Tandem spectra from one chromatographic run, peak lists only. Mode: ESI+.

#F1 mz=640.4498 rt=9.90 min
#m/e | height
142.9358 | 17
145.1014 | 52
158.9636 | 32
197.9709 | 26
226.9503 | 16
283.2624 | 39
311.2926 | 51
354.3295 | 22
355.3388 | 16
372.3438 | 20
511.2622 | 43
637.4222 | 24
638.6134 | 54
638.7541 | 23
640.4472 | 999

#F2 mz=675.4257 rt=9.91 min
#m/e | height
226.9498 | 62
265.9556 | 60
335.2138 | 107
391.2445 | 38
640.4440 | 43
640.9532 | 42
649.4380 | 30
672.4231 | 54
672.4983 | 72
673.1142 | 125
673.2222 | 42
673.5051 | 581
673.5715 | 48
673.7657 | 32
675.4238 | 999

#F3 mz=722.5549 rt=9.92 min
#m/e | height
184.0725 | 793
185.0758 | 41
226.9543 | 32
397.2737 | 16
540.4734 | 41
578.5175 | 16
719.4950 | 32
719.5801 | 22
720.0050 | 19
720.4953 | 16
720.5822 | 20
722.5547 | 999

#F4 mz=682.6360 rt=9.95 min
#m/e | height
216.9198 | 40
226.9531 | 84
283.2657 | 131
297.2763 | 449
298.2784 | 83
311.2938 | 999
312.2953 | 221
325.3113 | 35
398.3632 | 234
399.3657 | 63
663.7867 | 49
679.1251 | 34
679.4525 | 80
682.6354 | 665

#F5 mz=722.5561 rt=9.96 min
#m/e | height
86.0985 | 33
124.9992 | 32
184.0725 | 999
185.0768 | 42
186.0736 | 24
226.9476 | 60
719.4985 | 23
719.5675 | 33
720.5933 | 39
722.5556 | 167

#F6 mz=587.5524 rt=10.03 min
#m/e | height
158.9651 | 32
226.9465 | 54
311.2919 | 48
312.2927 | 28
558.0131 | 28
585.4019 | 122
585.4548 | 32
585.4980 | 58
585.7239 | 62
587.5482 | 999

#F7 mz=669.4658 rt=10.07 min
#m/e | height
90.9760 | 47
158.9628 | 98
226.9498 | 217
265.9634 | 60
283.2630 | 157
284.2668 | 50
311.2942 | 343
312.2970 | 56
622.0247 | 27
669.4675 | 999

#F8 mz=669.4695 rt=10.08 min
#m/e | height
90.9748 | 26
158.9624 | 87
226.9502 | 169
265.9603 | 26
283.2620 | 166
284.2681 | 40
297.2765 | 20
311.2946 | 201
312.2934 | 30
669.4664 | 999

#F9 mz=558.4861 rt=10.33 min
#m/e | height
90.9770 | 27
129.9869 | 31
158.9638 | 54
216.9209 | 52
226.9475 | 56
555.4734 | 24
558.4859 | 999

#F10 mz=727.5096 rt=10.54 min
#m/e | height
148.9997 | 69
226.9532 | 64
599.5070 | 38
648.5662 | 54
725.5031 | 46
727.5123 | 999

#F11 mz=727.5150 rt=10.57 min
#m/e | height
148.9967 | 56
184.0711 | 67
226.9495 | 42
725.5338 | 49
727.5092 | 999

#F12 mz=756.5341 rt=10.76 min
#m/e | height
90.9800 | 53
158.9616 | 70
184.0744 | 53
216.9272 | 85
226.9495 | 250
265.9590 | 83
756.5339 | 999

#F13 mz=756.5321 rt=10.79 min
#m/e | height
129.9871 | 55
158.9645 | 110
184.0746 | 59
216.9203 | 138
226.9520 | 220
265.9615 | 62
754.4638 | 57
756.5317 | 999

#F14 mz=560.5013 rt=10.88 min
#m/e | height
158.9635 | 29
560.5026 | 999

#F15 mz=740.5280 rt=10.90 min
#m/e | height
91.0572 | 29
93.0711 | 41
109.1026 | 32
119.0854 | 28
133.1003 | 33
158.9640 | 38
200.9518 | 45
203.1779 | 74
226.9499 | 193
239.2334 | 28
265.9610 | 149
313.2744 | 348
314.2744 | 75
367.2841 | 32
401.9284 | 29
599.5053 | 999
600.4445 | 35
600.5075 | 446
601.5106 | 87
738.5101 | 38

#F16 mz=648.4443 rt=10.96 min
#m/e | height
226.9494 | 76
243.9424 | 32
648.4462 | 999

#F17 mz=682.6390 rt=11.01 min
#m/e | height
158.9672 | 87
226.9519 | 157
283.2571 | 120
297.2770 | 346
311.2299 | 59
311.2927 | 999
312.2943 | 191
398.3601 | 310
399.3634 | 118
416.3750 | 77
613.4811 | 92
680.7249 | 57
682.6313 | 647

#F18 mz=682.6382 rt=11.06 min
#m/e | height
226.9503 | 98
283.2617 | 78
297.2771 | 366
298.2812 | 121
311.2938 | 999
312.2974 | 193
313.3093 | 56
398.3643 | 426
416.3711 | 59
613.4778 | 330
614.4782 | 91
615.4998 | 54
680.4492 | 60
680.4879 | 59
682.6372 | 704

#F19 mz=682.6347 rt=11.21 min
#m/e | height
216.9236 | 43
226.9523 | 129
283.2632 | 116
297.2799 | 202
298.2839 | 117
311.2928 | 999
312.2961 | 191
398.3616 | 227
399.3617 | 103
679.4675 | 45
680.4766 | 65
680.7240 | 39
682.6390 | 473

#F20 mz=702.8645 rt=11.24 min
#m/e | height
90.9770 | 92
158.9640 | 217
197.9681 | 33
226.9496 | 999
227.9504 | 37
265.9631 | 47
294.9358 | 79
312.2991 | 26
313.2986 | 42
362.9271 | 112
430.9168 | 46
699.6607 | 44

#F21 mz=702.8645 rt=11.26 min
#m/e | height
90.9769 | 39
129.9879 | 32
158.9631 | 216
184.0712 | 31
197.9751 | 31
226.9503 | 999
265.9614 | 54
294.9385 | 72
311.2952 | 47
312.2946 | 65
313.3019 | 32
362.9270 | 112
430.9122 | 73
699.4697 | 24
699.6088 | 23
699.6571 | 45

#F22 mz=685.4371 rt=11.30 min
#m/e | height
311.2937 | 11
685.4372 | 999

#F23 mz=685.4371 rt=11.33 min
#m/e | height
685.4369 | 999

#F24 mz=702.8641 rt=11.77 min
#m/e | height
90.9776 | 57
129.9839 | 20
158.9646 | 235
197.9749 | 21
226.9509 | 999
227.9557 | 43
265.9593 | 36
294.9398 | 63
313.3006 | 31
362.9240 | 164
430.9126 | 65

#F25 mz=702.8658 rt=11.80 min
#m/e | height
90.9778 | 61
129.9868 | 34
158.9640 | 265
226.9505 | 999
227.9529 | 24
265.9626 | 89
294.9379 | 60
312.2964 | 29
313.3058 | 22
362.9235 | 136
430.9159 | 55
699.6660 | 30

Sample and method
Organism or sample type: Mus musculus
Mass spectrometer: impact
Preparation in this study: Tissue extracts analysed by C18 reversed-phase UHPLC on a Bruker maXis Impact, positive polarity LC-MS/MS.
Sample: treatment: GBS colonization; material: cervix; method: C18 RP-UHPLC positive maXis Impact
Tags: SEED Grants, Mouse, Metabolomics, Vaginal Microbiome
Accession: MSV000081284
